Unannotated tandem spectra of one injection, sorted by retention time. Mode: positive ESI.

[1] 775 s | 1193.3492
<pre>
283.2607; 78
284.2665; 25
309.2800; 167
310.2797; 38
1193.3489; 1000
</pre>

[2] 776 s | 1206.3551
<pre>
265.2464; 29
309.2794; 212
310.2832; 31
1202.3513; 83
1202.8531; 82
1203.3496; 49
1203.8763; 33
1204.3694; 21
1206.3564; 1000
</pre>

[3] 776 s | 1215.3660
<pre>
283.2664; 49
309.2793; 180
310.2780; 67
1213.3843; 40
1213.8514; 38
1215.3630; 1000
</pre>

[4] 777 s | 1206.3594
<pre>
309.2779; 239
310.2841; 52
1201.8326; 30
1202.3629; 40
1202.8480; 55
1203.3435; 65
1203.8639; 32
1206.3602; 1000
</pre>

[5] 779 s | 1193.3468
<pre>
283.2649; 33
309.2794; 131
310.2845; 26
1193.3512; 1000
</pre>

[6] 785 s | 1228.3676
<pre>
265.2474; 34
309.2795; 309
310.2797; 80
1225.3744; 23
1225.8915; 29
1228.3698; 1000
</pre>

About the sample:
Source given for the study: food metagenome
Acquired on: maXis
Food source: plant
Extract: ethanol-water (19:1)
Material: juniper berries
Method: C18 reverse phase UHPLC, maXis Impact HD, ESI positive, LC-MS/MS
Title: GFOP - Food - Italy - Italy plate1
Tags: food, Italy
